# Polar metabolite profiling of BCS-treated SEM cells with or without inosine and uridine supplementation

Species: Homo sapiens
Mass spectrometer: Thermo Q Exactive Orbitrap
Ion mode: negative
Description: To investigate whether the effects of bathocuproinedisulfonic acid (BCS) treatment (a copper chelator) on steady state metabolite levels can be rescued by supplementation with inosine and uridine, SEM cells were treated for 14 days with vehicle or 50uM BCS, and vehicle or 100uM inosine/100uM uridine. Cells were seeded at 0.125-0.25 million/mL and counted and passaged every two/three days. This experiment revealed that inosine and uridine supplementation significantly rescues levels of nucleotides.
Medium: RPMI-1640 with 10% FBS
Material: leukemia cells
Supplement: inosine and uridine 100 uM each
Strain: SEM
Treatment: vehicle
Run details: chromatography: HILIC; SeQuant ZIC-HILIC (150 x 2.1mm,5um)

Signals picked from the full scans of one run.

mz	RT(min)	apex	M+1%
425.027	10.20	7.8e6	-
134.990	10.20	1.7e6	-
438.982	10.20	1.7e6	-
456.993	10.22	3.4e6	19
505.988	10.24	1.9e7	13
735.982	10.24	3.2e6	32
263.475	10.26	5.5e6	28
527.957	10.26	5.4e6	26
426.020	10.26	1.9e6	12
175.026	10.29	1.9e8	7
129.021	10.29	5.3e6	-
115.005	10.29	4.2e6	-
391.032	10.29	4.0e6	11
87.009	10.29	2.3e6	-
146.047	10.29	2.0e6	-
380.064	10.31	2.8e6	13
379.033	10.37	1.1e7	-
363.038	10.37	9.4e6	13
378.036	10.37	2.8e6	-
362.041	10.37	2.2e6	-
94.981	10.39	3.6e6	-
119.000	10.63	7.3e6	3
335.006	10.64	6.1e6	10
334.010	10.64	1.7e6	-
94.981	10.66	3.8e6	-
391.033	10.80	5.8e6	16
335.043	10.84	5.1e6	12
119.000	10.86	2.5e6	-
88.988	10.88	8.4e6	-
425.038	10.90	1.2e7	14
267.036	10.90	3.3e6	9
424.042	10.90	3.1e6	-
88.988	10.94	2.8e7	-
165.042	10.94	1.6e7	6
209.031	10.94	9.4e6	7
427.054	10.96	2.5e6	11
304.996	11.00	7.9e6	11
303.999	11.00	2.0e6	-
307.011	11.05	6.3e6	8
148.956	11.05	2.2e6	-
88.988	11.07	5.2e7	2
220.940	11.07	8.5e6	4
298.917	11.09	3.3e6	-
175.026	11.13	1.1e8	6
273.006	11.13	1.0e7	8
393.048	11.13	2.9e6	13
272.009	11.13	2.6e6	-
115.005	11.13	2.6e6	-
265.020	11.13	2.3e6	11
205.000	11.21	3.4e6	8
96.960	11.25	3.0e6	-
409.043	11.29	6.6e6	14
408.047	11.29	1.7e6	-
96.960	11.31	3.3e6	-
147.031	11.33	1.7e6	-
482.961	11.39	1.1e7	10
504.930	11.39	3.5e6	22
191.021	11.41	2.0e7	7
391.033	11.41	4.2e6	14
251.962	11.43	2.4e6	20
154.016	11.45	4.1e6	6
363.038	11.69	7.9e6	13
362.041	11.69	2.0e6	-
381.048	11.76	1.8e7	13
380.052	11.76	4.6e6	-
481.977	11.76	2.6e6	-
124.000	11.80	8.9e6	-
135.031	11.84	2.6e6	-
153.998	11.86	8.9e7	6
124.000	11.86	1.3e7	-
129.021	11.88	7.0e6	7
110.992	11.88	2.0e6	7
197.987	11.90	4.7e8	7
152.990	11.90	7.7e6	9
151.995	11.90	2.1e6	-
173.010	11.92	7.6e6	-
106.997	11.92	6.7e6	7
122.992	11.92	3.2e6	11
108.005	11.92	2.4e6	8
197.978	11.96	3.2e6	-
116.984	12.10	4.7e6	-
135.031	12.18	2.2e6	-
427.054	12.20	2.1e6	14
116.984	12.26	8.5e6	4
337.041	12.28	5.1e6	11
94.981	12.36	3.7e6	-
312.036	12.48	2.3e6	12
189.005	12.56	9.3e6	7
198.005	12.60	2.0e6	10
135.031	12.60	1.9e6	-
347.026	12.72	1.6e7	14
127.005	12.92	5.8e6	6
337.042	13.02	6.9e6	12
320.063	13.12	1.1e7	12
302.052	13.12	4.9e6	13
289.020	13.32	3.2e6	12
94.981	13.66	3.5e6	-
347.026	13.76	7.1e6	14
173.105	14.00	3.3e6	7
94.981	14.54	3.4e6	-
410.960	15.04	1.9e7	17
94.981	15.67	3.8e6	-
94.981	16.46	3.4e6	-
94.981	16.72	3.3e6	-
94.981	17.07	3.6e6	-
